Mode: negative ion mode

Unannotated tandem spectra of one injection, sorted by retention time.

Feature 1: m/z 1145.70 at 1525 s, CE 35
mz|INTENSITY
1041.14|1.00
1098.80|0.38
1005.23|0.32
1081.45|0.15
923.51|0.14
842.92|0.14
1123.81|0.10
681.01|0.09
1127.68|0.08
1013.01|0.07
1045.59|0.07
803.14|0.06
1121.76|0.06
1109.19|0.06
796.38|0.05
1068.99|0.05
944.95|0.05
1055.36|0.04
952.13|0.04
1037.38|0.04
1059.83|0.04
982.08|0.04
967.87|0.03
721.99|0.03
741.37|0.03
1111.85|0.03
756.72|0.03
1127.00|0.03
814.34|0.03
1085.05|0.02
1102.48|0.02
1097.39|0.02

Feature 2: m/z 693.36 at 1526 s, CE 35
mz|INTENSITY
529.24|1.00
530.25|0.30
571.26|0.20
572.26|0.08
407.17|0.06
531.38|0.04
583.39|0.04
365.25|0.04
599.36|0.02
449.40|0.02
584.32|0.02
675.33|0.01
646.62|0.01
555.16|0.01
556.26|0.01

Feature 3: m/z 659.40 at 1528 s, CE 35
mz|INTENSITY
599.32|1.00
600.43|0.33
589.89|0.03
613.21|0.03
611.75|0.02
592.05|0.02
418.15|0.01
440.22|0.01
614.22|0.01
612.54|0.01

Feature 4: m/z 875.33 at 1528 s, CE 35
mz|INTENSITY
828.70|1.00
727.87|0.96
709.99|0.25
668.22|0.11
727.24|0.09
625.78|0.04
826.93|0.01
810.75|0.01
728.55|0.01

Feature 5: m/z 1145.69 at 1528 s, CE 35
mz|INTENSITY
1041.25|1.00
1098.63|0.18
1005.16|0.14
1096.67|0.12
1081.67|0.11
1099.38|0.11
843.34|0.06
1039.94|0.06
1124.60|0.05
938.55|0.05
1128.13|0.05
986.11|0.05
1030.88|0.04
923.90|0.04
857.58|0.04
1127.26|0.04
959.39|0.04
1041.86|0.04
548.34|0.04
743.03|0.04
1075.17|0.04
733.26|0.04
970.07|0.04
347.05|0.03
1100.17|0.03
922.12|0.03
634.33|0.03
1102.75|0.03
738.89|0.02
1126.09|0.02
594.99|0.02
862.98|0.02
722.78|0.02
693.43|0.02
1097.53|0.02
1006.46|0.02

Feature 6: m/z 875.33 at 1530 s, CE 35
mz|INTENSITY
727.80|1.00
828.69|0.78
710.00|0.22
668.04|0.10
625.69|0.03
827.50|0.03
728.60|0.02
810.61|0.01

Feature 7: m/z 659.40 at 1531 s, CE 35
mz|INTENSITY
599.33|1.00
600.41|0.34
613.10|0.02
611.86|0.01
590.99|0.01
590.20|0.01
592.02|0.01

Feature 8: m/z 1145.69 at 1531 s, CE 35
mz|INTENSITY
1041.28|1.00
1099.07|0.45
1081.39|0.29
1005.21|0.15
1102.79|0.10
945.11|0.08
1077.33|0.07
803.41|0.06
1096.64|0.06
997.96|0.06
987.06|0.06
1113.50|0.06
1097.33|0.05
1080.20|0.05
1064.18|0.05
1109.66|0.05
972.65|0.04
856.79|0.04
585.07|0.04
1114.75|0.04
1008.10|0.04
1065.02|0.04
1126.45|0.03
559.48|0.03
454.42|0.03
336.87|0.03
562.66|0.03
528.06|0.03
1074.92|0.03
667.81|0.03
937.45|0.03
981.32|0.03
1117.32|0.02
1121.57|0.02
956.14|0.02
1048.01|0.02

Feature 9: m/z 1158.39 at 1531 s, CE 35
mz|INTENSITY
1017.05|1.00
854.96|0.77
692.87|0.49
632.86|0.31
1018.05|0.29
794.97|0.22
855.95|0.19
956.97|0.19
776.98|0.17
693.84|0.13
938.99|0.12
796.04|0.08
633.85|0.08
897.14|0.08
735.07|0.07
957.96|0.07
898.13|0.05
778.08|0.04
355.10|0.04
939.98|0.04
736.06|0.03
397.09|0.03
1140.33|0.02
457.08|0.02
722.44|0.01
559.24|0.01
763.15|0.01
1018.68|0.01
1111.20|0.01
856.77|0.01

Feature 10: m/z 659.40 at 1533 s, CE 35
mz|INTENSITY
599.28|1.00
600.32|0.37
611.94|0.03
591.80|0.02
613.13|0.02
589.79|0.02
590.65|0.02

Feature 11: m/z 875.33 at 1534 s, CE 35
mz|INTENSITY
727.80|1.00
828.68|0.82
710.01|0.18
668.07|0.08
625.71|0.05
709.35|0.02
827.39|0.02
728.51|0.02
524.74|0.01

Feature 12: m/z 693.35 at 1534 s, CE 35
mz|INTENSITY
529.23|1.00
530.23|0.29
571.23|0.23
572.33|0.07
583.25|0.05
407.22|0.04
531.25|0.04
365.24|0.03
555.24|0.02
675.30|0.01
599.53|0.01
408.31|0.01
556.35|0.01
584.39|0.01
